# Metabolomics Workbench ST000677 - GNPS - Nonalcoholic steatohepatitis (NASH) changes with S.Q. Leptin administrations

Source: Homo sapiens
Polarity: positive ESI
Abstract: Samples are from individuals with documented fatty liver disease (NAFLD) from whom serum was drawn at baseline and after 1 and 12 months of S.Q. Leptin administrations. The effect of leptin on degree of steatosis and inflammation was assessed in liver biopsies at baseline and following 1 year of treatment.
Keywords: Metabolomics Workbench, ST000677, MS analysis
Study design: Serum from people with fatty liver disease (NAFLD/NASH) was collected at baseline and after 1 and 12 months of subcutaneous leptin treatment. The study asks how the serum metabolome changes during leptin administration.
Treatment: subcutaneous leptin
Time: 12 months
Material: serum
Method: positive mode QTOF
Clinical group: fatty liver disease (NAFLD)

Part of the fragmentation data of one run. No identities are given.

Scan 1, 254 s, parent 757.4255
mz:59.0616 ab:0.020 / mz:184.0734 ab:0.016 / mz:367.2442 ab:0.030 /
mz:413.2698 ab:0.012 / mz:415.2793 ab:0.016 / mz:697.3777 ab:0.015 /
mz:697.4011 ab:0.030 / mz:713.2408 ab:0.022 / mz:740.4670 ab:0.011 /
mz:757.4267 ab:1.000

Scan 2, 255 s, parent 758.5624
mz:184.0720 ab:0.119 / mz:654.3538 ab:0.005 / mz:758.5657 ab:1.000

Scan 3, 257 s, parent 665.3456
mz:119.0854 ab:0.102 / mz:133.0634 ab:0.078 / mz:235.1459 ab:0.045 /
mz:237.1626 ab:0.176 / mz:279.1221 ab:0.054 / mz:411.1774 ab:0.082 /
mz:429.1837 ab:0.051 / mz:441.1901 ab:0.046 / mz:545.2493 ab:0.043 /
mz:665.3470 ab:1.000

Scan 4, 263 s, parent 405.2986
mz:57.0729 ab:0.256 / mz:71.0883 ab:0.515 / mz:85.1029 ab:0.243 /
mz:113.1334 ab:0.336 / mz:127.1495 ab:0.337 / mz:149.0237 ab:1.000 /
mz:261.1530 ab:0.404 / mz:275.1595 ab:0.299 / mz:279.1602 ab:0.440 /
mz:293.1747 ab:0.428

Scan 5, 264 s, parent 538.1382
mz:207.0316 ab:0.272 / mz:223.0627 ab:1.000 / mz:281.0508 ab:0.807 /
mz:297.0814 ab:0.170 / mz:299.0613 ab:0.176 / mz:397.3586 ab:0.049 /
mz:397.3747 ab:0.066 / mz:503.1136 ab:0.061 / mz:521.1162 ab:0.477 /
mz:538.1434 ab:0.618

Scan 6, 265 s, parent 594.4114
mz:119.0847 ab:0.164 / mz:279.2299 ab:0.217 / mz:405.3637 ab:0.092 /
mz:523.4447 ab:0.109 / mz:531.4602 ab:0.079 / mz:541.4550 ab:0.259 /
mz:559.4751 ab:0.705 / mz:577.3923 ab:0.540 / mz:577.4811 ab:0.661 /
mz:594.4185 ab:1.000

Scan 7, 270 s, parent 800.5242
mz:149.0226 ab:0.165 / mz:167.0337 ab:0.063 / mz:184.0722 ab:0.219 /
mz:279.1621 ab:0.089 / mz:280.1640 ab:0.070 / mz:391.2837 ab:0.475 /
mz:392.2862 ab:0.837 / mz:393.2905 ab:0.506 / mz:740.4208 ab:0.077 /
mz:782.5681 ab:1.000

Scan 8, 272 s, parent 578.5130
mz:279.2306 ab:0.042 / mz:525.4625 ab:0.090 / mz:543.4722 ab:0.284 /
mz:561.4824 ab:1.000 / mz:578.5091 ab:0.595

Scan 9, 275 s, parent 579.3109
mz:301.1404 ab:1.000 / mz:561.4897 ab:0.066 / mz:562.4926 ab:0.186

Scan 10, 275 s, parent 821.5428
mz:219.1734 ab:0.156 / mz:350.1713 ab:0.417 / mz:568.3400 ab:0.404 /
mz:786.5055 ab:1.000 / mz:804.5264 ab:0.091

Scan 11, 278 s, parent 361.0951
mz:91.0544 ab:0.065 / mz:159.0795 ab:0.036 / mz:163.0742 ab:0.045 /
mz:165.0270 ab:0.037 / mz:215.1443 ab:0.070 / mz:223.0527 ab:0.145 /
mz:279.1152 ab:0.106 / mz:301.1400 ab:0.377 / mz:305.0306 ab:0.071 /
mz:361.0978 ab:1.000

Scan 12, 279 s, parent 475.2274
mz:147.0207 ab:0.067 / mz:335.1817 ab:0.043 / mz:363.0994 ab:0.073 /
mz:417.1594 ab:0.099 / mz:418.1612 ab:0.288 / mz:419.1635 ab:1.000 /
mz:475.2242 ab:0.757
